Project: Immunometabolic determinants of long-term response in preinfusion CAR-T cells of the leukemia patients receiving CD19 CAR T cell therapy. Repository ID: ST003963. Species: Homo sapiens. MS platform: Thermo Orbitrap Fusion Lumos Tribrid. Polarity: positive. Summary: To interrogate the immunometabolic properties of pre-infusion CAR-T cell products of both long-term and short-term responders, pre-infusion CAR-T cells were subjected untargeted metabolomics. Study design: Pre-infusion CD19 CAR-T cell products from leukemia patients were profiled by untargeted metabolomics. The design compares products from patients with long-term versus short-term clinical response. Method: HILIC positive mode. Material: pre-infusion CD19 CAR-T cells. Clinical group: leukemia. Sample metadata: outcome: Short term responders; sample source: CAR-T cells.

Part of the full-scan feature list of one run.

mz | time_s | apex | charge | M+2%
158.092 | 120 | 1.3e5 | - | -
142.061 | 120 | 1.3e5 | - | -
183.088 | 120 | 1.0e5 | - | -
122.071 | 121 | 6.9e5 | - | -
161.082 | 121 | 4.7e5 | - | -
136.087 | 121 | 3.8e5 | - | -
202.108 | 121 | 3.3e5 | - | -
149.082 | 121 | 3.1e5 | - | -
175.098 | 121 | 2.7e5 | - | -
138.103 | 121 | 2.5e5 | - | -
188.093 | 121 | 2.2e5 | - | -
138.066 | 121 | 2.2e5 | - | -
108.056 | 121 | 2.1e5 | - | -
134.071 | 121 | 1.7e5 | - | -
177.113 | 121 | 1.7e5 | - | -
229.120 | 121 | 1.6e5 | - | -
125.082 | 121 | 1.5e5 | - | -
120.056 | 121 | 1.5e5 | - | -
154.098 | 121 | 1.5e5 | - | -
200.093 | 121 | 1.4e5 | - | -
166.097 | 121 | 1.3e5 | - | -
192.125 | 121 | 1.3e5 | - | -
168.066 | 121 | 9.4e4 | - | -
220.170 | 122 | 1.1e5 | - | -
212.991 | 122 | 1.0e5 | - | -
181.134 | 122 | 9.5e4 | - | -
216.124 | 122 | 9.5e4 | - | -
432.280 | 122 | 5.1e5 | 1 | -
176.093 | 122 | 1.7e5 | - | -
204.124 | 122 | 1.4e5 | - | -
241.119 | 122 | 1.1e5 | - | -
84.064 | 122 | 9.8e4 | - | -
415.254 | 122 | 9.5e4 | - | -
193.163 | 123 | 9.2e5 | - | -
123.080 | 123 | 7.7e5 | - | -
174.149 | 123 | 6.7e5 | 1 | -
282.279 | 123 | 2.4e5 | - | -
184.073 | 123 | 1.0e5 | - | -
684.203 | 123 | 9.3e4 | - | -
272.095 | 123 | 8.9e4 | - | -
151.123 | 123 | 8.9e4 | - | -
211.993 | 123 | 2.9e5 | - | -
327.382 | 123 | 1.4e5 | - | -
310.131 | 123 | 1.0e5 | - | -
170.154 | 123 | 1.0e5 | - | -
246.110 | 123 | 8.7e4 | - | -
438.990 | 124 | 1.1e5 | - | -
397.963 | 124 | 2.0e5 | - | -
169.002 | 124 | 1.3e5 | - | -
227.009 | 124 | 1.1e5 | - | -
156.138 | 125 | 2.1e5 | - | -
151.087 | 125 | 1.5e5 | - | -
126.972 | 125 | 1.1e5 | - | -
225.112 | 125 | 9.7e4 | - | -
522.356 | 125 | 9.3e4 | - | -
371.101 | 125 | 8.5e4 | - | -
95.060 | 126 | 6.0e5 | - | -
326.378 | 126 | 4.5e5 | - | -
476.306 | 126 | 3.8e5 | 1 | -
112.087 | 126 | 3.7e5 | - | -
151.097 | 126 | 3.6e5 | - | -
126.103 | 126 | 3.2e5 | - | -
190.109 | 126 | 2.6e5 | - | -
103.087 | 126 | 1.9e5 | - | -
107.060 | 126 | 1.6e5 | - | -
302.196 | 126 | 1.0e5 | - | -
149.082 | 126 | 3.4e5 | - | -
136.087 | 126 | 3.3e5 | - | -
168.982 | 126 | 2.0e5 | - | -
126.066 | 126 | 1.6e5 | - | -
165.983 | 126 | 1.5e5 | - | -
121.064 | 126 | 1.4e5 | - | -
180.138 | 126 | 1.2e5 | - | -
139.087 | 126 | 1.1e5 | - | -
577.519 | 126 | 1.0e5 | - | -
74.099 | 126 | 9.7e4 | - | -
82.065 | 126 | 9.2e4 | - | -
241.119 | 126 | 8.9e4 | - | -
126.091 | 126 | 8.8e4 | - | -
269.175 | 126 | 8.8e4 | - | -
113.107 | 127 | 8.3e5 | - | -
114.091 | 127 | 8.3e5 | - | -
178.284 | 127 | 3.2e5 | - | -
121.084 | 127 | 9.7e4 | - | -
163.123 | 127 | 9.2e4 | - | -
268.154 | 127 | 8.6e4 | - | -
75.100 | 127 | 7.0e5 | - | -
208.154 | 127 | 1.0e5 | - | -
227.184 | 128 | 1.2e5 | - | -
147.055 | 129 | 1.1e5 | - | -
172.097 | 129 | 1.1e5 | - | -
185.092 | 129 | 9.8e4 | - | -
260.149 | 129 | 9.4e4 | - | -
272.186 | 129 | 8.7e4 | - | -
123.080 | 130 | 9.5e5 | - | -
89.035 | 130 | 1.2e5 | - | -
298.347 | 131 | 6.8e5 | 1 | -
250.144 | 131 | 1.9e5 | - | -
238.144 | 131 | 1.6e5 | - | -
362.217 | 131 | 1.6e5 | - | -
159.157 | 131 | 1.5e5 | - | -
283.154 | 131 | 1.4e5 | - | -
410.374 | 131 | 1.3e5 | - | -
341.196 | 131 | 1.1e5 | - | -
227.176 | 131 | 1.1e5 | - | -
316.176 | 131 | 1.0e5 | - | -
346.222 | 131 | 1.0e5 | - | -
237.149 | 131 | 9.9e4 | - | -
153.066 | 131 | 9.7e4 | - | -
456.337 | 131 | 9.0e4 | - | -
300.181 | 131 | 9.0e4 | - | -
270.170 | 131 | 8.9e4 | - | -
181.134 | 131 | 8.8e4 | - | -
142.086 | 131 | 8.8e4 | - | -
423.289 | 131 | 1.3e5 | - | -
107.085 | 132 | 1.8e5 | - | -
530.234 | 132 | 1.6e5 | - | -
415.153 | 132 | 1.5e5 | - | -
300.290 | 132 | 1.4e5 | - | -
335.295 | 132 | 1.4e5 | - | -
204.138 | 132 | 1.3e5 | - | -
412.342 | 132 | 1.0e5 | - | -
278.175 | 132 | 9.9e4 | - | -
111.044 | 132 | 9.8e4 | - | -
79.042 | 132 | 9.5e4 | - | -
115.087 | 132 | 1.1e6 | - | -
99.055 | 132 | 8.3e5 | - | -
340.260 | 132 | 7.1e5 | 1 | -
214.144 | 132 | 5.7e5 | - | -
112.050 | 132 | 5.0e5 | - | -
222.149 | 132 | 4.5e5 | - | -
332.331 | 132 | 4.1e5 | - | -
520.333 | 132 | 3.9e5 | 1 | -
270.316 | 132 | 3.7e5 | - | -
196.144 | 132 | 3.3e5 | - | -
196.133 | 132 | 2.6e5 | - | -
179.118 | 132 | 2.5e5 | - | -
243.134 | 132 | 2.3e5 | - | -
485.280 | 132 | 2.2e5 | - | -
83.049 | 132 | 1.8e5 | - | -
217.105 | 132 | 1.8e5 | - | -
398.313 | 132 | 1.7e5 | - | -
251.185 | 132 | 1.7e5 | - | -
305.304 | 132 | 1.5e5 | - | -
200.128 | 132 | 1.4e5 | - | -
787.603 | 132 | 1.4e5 | - | -
253.119 | 132 | 1.4e5 | - | -
191.154 | 132 | 1.2e5 | - | -
196.126 | 132 | 1.2e5 | - | -
783.571 | 132 | 1.2e5 | - | -
280.264 | 132 | 1.2e5 | - | -
311.186 | 132 | 1.1e5 | - | -
223.133 | 132 | 1.1e5 | - | -
165.102 | 132 | 1.0e5 | - | -
236.165 | 132 | 1.0e5 | - | -
252.160 | 132 | 9.3e4 | - | -
127.075 | 132 | 9.3e4 | - | -
168.138 | 132 | 9.2e4 | - | -
169.122 | 132 | 8.9e4 | - | -
226.144 | 132 | 8.7e4 | - | -
360.363 | 132 | 8.7e4 | - | -
424.363 | 132 | 8.6e4 | - | -
684.203 | 133 | 1.0e5 | - | -
113.107 | 133 | 8.2e5 | - | -
445.689 | 133 | 1.3e5 | - | -
151.112 | 133 | 1.2e5 | - | -
294.207 | 133 | 1.1e5 | - | -
365.145 | 133 | 1.0e5 | - | -
156.102 | 133 | 8.5e4 | - | -
151.975 | 134 | 1.2e5 | - | -
402.988 | 134 | 9.9e4 | - | -
107.060 | 134 | 9.7e4 | - | -
114.091 | 134 | 8.0e5 | - | -
109.065 | 134 | 2.2e5 | - | -
564.359 | 134 | 1.6e5 | - | -
151.123 | 134 | 9.1e4 | - | -
95.049 | 134 | 9.0e4 | - | -
361.961 | 135 | 1.1e5 | - | -
352.142 | 135 | 9.8e4 | - | -
438.990 | 135 | 9.3e4 | - | -
169.986 | 135 | 9.1e4 | - | -
338.146 | 135 | 9.0e4 | - | -
81.045 | 135 | 1.1e6 | - | -
144.982 | 135 | 7.1e5 | - | -
146.980 | 135 | 3.5e5 | - | -
165.113 | 135 | 1.7e5 | - | -
128.082 | 135 | 1.5e5 | - | -
272.149 | 135 | 9.7e4 | - | -
202.089 | 136 | 1.1e5 | - | -
101.107 | 136 | 1.1e5 | - | -
280.120 | 136 | 1.0e5 | - | -
194.005 | 136 | 1.0e5 | - | -
153.114 | 137 | 1.5e5 | - | -
373.963 | 137 | 8.9e4 | - | -
74.099 | 138 | 1.8e5 | - | -
126.091 | 138 | 1.1e5 | - | -
241.119 | 138 | 9.7e4 | - | -
123.080 | 138 | 7.9e5 | - | -
304.300 | 139 | 5.7e5 | - | -
193.006 | 139 | 1.1e5 | - | -
402.988 | 139 | 9.4e4 | - | -
400.168 | 139 | 1.9e5 | - | -
179.093 | 139 | 1.6e5 | - | -
154.097 | 139 | 1.3e5 | - | -
246.110 | 139 | 1.2e5 | - | -
114.055 | 139 | 9.9e4 | - | -
344.227 | 139 | 9.8e4 | - | -
79.042 | 139 | 9.7e4 | - | -
227.212 | 140 | 1.6e5 | - | -
137.046 | 140 | 8.6e4 | - | -
169.966 | 140 | 1.4e5 | - | -
308.116 | 140 | 9.7e4 | - | -
310.131 | 140 | 9.1e4 | - | -
126.972 | 140 | 9.0e4 | - | -
102.055 | 140 | 8.5e4 | - | -
140.082 | 141 | 4.5e5 | - | -
119.082 | 141 | 1.7e5 | - | -
158.092 | 141 | 8.9e4 | - | -
263.095 | 142 | 9.2e4 | - | -
167.081 | 142 | 9.1e4 | - | -
248.096 | 142 | 9.1e4 | - | -
608.387 | 142 | 1.3e5 | - | -
684.202 | 142 | 9.5e4 | - | -
110.071 | 143 | 5.9e5 | - | -
122.071 | 143 | 4.7e5 | - | -
120.056 | 143 | 1.1e5 | - | -
81.045 | 144 | 9.7e5 | - | -
140.082 | 144 | 4.2e5 | - | -
112.087 | 144 | 2.7e5 | - | -
138.103 | 144 | 2.2e5 | - | -
96.056 | 144 | 1.6e5 | - | -
186.149 | 144 | 1.1e5 | - | -
251.128 | 144 | 1.1e5 | - | -
93.070 | 144 | 9.9e4 | - | -
127.050 | 144 | 9.4e4 | - | -
122.100 | 144 | 1.4e5 | - | -
126.136 | 144 | 9.8e4 | - | -
159.117 | 144 | 8.5e4 | - | -
223.926 | 145 | 8.8e4 | - | -
115.086 | 145 | 8.7e5 | - | -
113.107 | 145 | 8.0e5 | - | -
237.149 | 145 | 1.1e5 | - | -
295.191 | 145 | 1.0e5 | - | -
143.118 | 146 | 1.0e5 | - | -
294.100 | 146 | 9.8e4 | - | -
113.071 | 146 | 1.1e6 | - | -
184.073 | 146 | 9.1e4 | - | -
156.102 | 146 | 8.8e4 | - | -
783.571 | 146 | 8.8e4 | - | -
114.091 | 147 | 9.5e5 | - | -
178.283 | 147 | 2.9e5 | - | -
298.097 | 147 | 2.5e5 | - | -
194.118 | 147 | 1.7e5 | - | -
181.086 | 147 | 1.0e5 | - | -
311.186 | 147 | 8.7e4 | - | -
332.170 | 148 | 9.5e4 | - | -
300.181 | 148 | 9.1e4 | - | -
123.080 | 148 | 1.0e6 | - | -
115.087 | 148 | 9.3e5 | - | -
138.091 | 148 | 7.4e5 | - | -
110.071 | 148 | 6.6e5 | - | -
388.238 | 148 | 6.1e5 | - | -
330.196 | 148 | 5.9e5 | - | -
230.248 | 148 | 5.6e5 | - | -
228.269 | 148 | 3.7e5 | - | -
430.248 | 148 | 3.0e5 | - | -
469.251 | 148 | 2.5e5 | - | -
404.232 | 148 | 2.0e5 | - | -
339.184 | 148 | 1.9e5 | - | -
368.352 | 148 | 1.6e5 | - | -
74.099 | 148 | 1.4e5 | - | -
288.290 | 148 | 1.4e5 | - | -
220.133 | 148 | 1.4e5 | - | -
380.228 | 148 | 1.2e5 | - | -
155.070 | 148 | 9.8e4 | - | -
225.112 | 148 | 9.4e4 | - | -
342.336 | 148 | 9.3e4 | - | -
320.207 | 148 | 9.2e4 | - | -
468.390 | 148 | 8.8e4 | - | -
170.081 | 149 | 2.9e5 | - | -
185.092 | 149 | 9.8e4 | - | -
172.097 | 151 | 1.1e5 | - | -
373.963 | 151 | 9.8e4 | - | -
207.159 | 151 | 9.8e4 | - | -
334.186 | 151 | 9.6e4 | - | -
246.110 | 151 | 9.0e4 | - | -
241.144 | 151 | 8.8e4 | - | -
135.080 | 151 | 1.3e5 | - | -
161.096 | 151 | 1.1e5 | - | -
207.138 | 151 | 9.7e4 | - | -
368.182 | 151 | 9.4e4 | - | -
242.212 | 151 | 8.8e4 | - | -
114.091 | 152 | 8.0e5 | - | -
198.112 | 152 | 1.2e5 | - | -
330.264 | 152 | 1.1e5 | - | -
199.180 | 152 | 1.1e5 | - | -
169.170 | 152 | 9.9e4 | - | -
126.091 | 152 | 8.8e4 | - | -
302.305 | 152 | 8.7e4 | - | -
362.218 | 152 | 8.5e4 | - | -
396.979 | 153 | 1.1e5 | - | -
177.127 | 153 | 1.1e5 | - | -
280.264 | 153 | 1.0e5 | - | -
184.170 | 153 | 8.5e4 | - | -
161.092 | 154 | 1.0e5 | - | -
398.313 | 154 | 8.9e4 | - | -
151.123 | 154 | 8.6e4 | - | -
356.211 | 155 | 2.7e5 | - | -
153.102 | 155 | 1.1e5 | - | -
110.071 | 156 | 9.7e5 | - | -
202.108 | 156 | 3.4e5 | - | -
178.284 | 156 | 3.0e5 | - | -
165.113 | 156 | 1.4e5 | - | -
154.097 | 156 | 1.2e5 | - | -
302.196 | 157 | 9.6e4 | - | -
153.139 | 157 | 9.3e4 | - | -
325.201 | 157 | 9.3e4 | - | -
140.082 | 157 | 5.2e5 | - | -
275.277 | 157 | 9.0e4 | - | -
115.086 | 158 | 9.6e5 | - | -
114.091 | 158 | 9.3e5 | - | -
357.219 | 158 | 1.6e5 | - | -
223.083 | 158 | 1.5e5 | - | -
164.107 | 158 | 1.1e5 | - | -
388.165 | 158 | 1.1e5 | - | -
220.170 | 158 | 1.1e5 | - | -
185.092 | 158 | 8.9e4 | - | -
84.044 | 158 | 8.7e4 | - | -
111.044 | 158 | 8.5e4 | - | -
113.107 | 158 | 8.3e5 | - | -
170.117 | 158 | 5.7e5 | - | -
453.344 | 158 | 3.1e5 | 1 | -
271.025 | 158 | 2.0e5 | - | -
392.228 | 158 | 1.2e5 | - | -
202.089 | 158 | 1.0e5 | - | -
341.263 | 158 | 1.0e5 | - | -
193.006 | 158 | 9.2e4 | - | -
374.150 | 158 | 9.1e4 | - | -
195.102 | 159 | 1.0e5 | - | -
253.180 | 159 | 9.0e4 | - | -
167.081 | 159 | 8.6e4 | - | -
358.155 | 159 | 1.6e5 | - | -
227.128 | 159 | 1.2e5 | - | -
270.279 | 159 | 8.7e4 | - | -
194.005 | 159 | 8.7e4 | - | -
84.064 | 160 | 1.3e5 | - | -
684.203 | 160 | 1.0e5 | - | -
139.095 | 160 | 8.7e4 | - | -
260.149 | 161 | 8.7e4 | - | -
202.205 | 161 | 1.2e5 | - | -
198.112 | 161 | 9.7e4 | - | -
112.087 | 162 | 3.4e5 | - | -
151.097 | 162 | 2.9e5 | - | -
186.212 | 162 | 1.1e5 | - | -
126.103 | 163 | 2.7e5 | - | -
110.071 | 163 | 7.8e5 | - | -
140.082 | 163 | 5.5e5 | - | -
122.071 | 163 | 5.4e5 | - | -
76.039 | 163 | 2.2e5 | - | -
101.035 | 163 | 2.1e5 | - | -
117.066 | 163 | 1.7e5 | - | -
107.060 | 163 | 1.5e5 | - | -
416.232 | 163 | 1.3e5 | - | -
632.255 | 163 | 1.2e5 | - | -
72.044 | 163 | 1.2e5 | - | -
343.203 | 163 | 1.1e5 | - | -
96.068 | 163 | 1.0e5 | - | -
272.222 | 163 | 9.5e4 | - | -
135.066 | 163 | 9.4e4 | - | -
100.051 | 163 | 9.2e4 | - | -
164.057 | 163 | 9.0e4 | - | -
163.098 | 164 | 5.2e5 | - | -
136.087 | 164 | 3.2e5 | - | -
149.082 | 164 | 3.1e5 | - | -
190.109 | 164 | 2.6e5 | - | -
161.082 | 164 | 2.0e5 | - | -
134.071 | 164 | 1.6e5 | - | -
217.120 | 164 | 1.5e5 | - | -
179.093 | 164 | 1.4e5 | - | -
176.093 | 164 | 1.3e5 | - | -
177.113 | 164 | 1.1e5 | - | -
148.087 | 164 | 1.0e5 | - | -
74.098 | 164 | 1.0e5 | - | -
239.128 | 164 | 9.9e4 | - | -
241.143 | 164 | 8.9e4 | - | -
125.083 | 164 | 8.8e4 | - | -
216.124 | 164 | 8.7e4 | - | -
233.993 | 164 | 9.8e4 | - | -
240.196 | 164 | 8.9e4 | - | -
132.102 | 165 | 5.6e5 | - | -
248.097 | 165 | 2.6e5 | - | -
123.117 | 165 | 2.3e5 | - | -
257.127 | 165 | 2.0e5 | - | -
541.213 | 165 | 1.8e5 | - | -
270.145 | 165 | 1.4e5 | - | -
74.098 | 165 | 1.4e5 | - | -
255.159 | 165 | 1.2e5 | - | -
186.232 | 165 | 1.2e5 | - | -
171.113 | 165 | 8.7e4 | - | -
194.005 | 165 | 8.6e4 | - | -
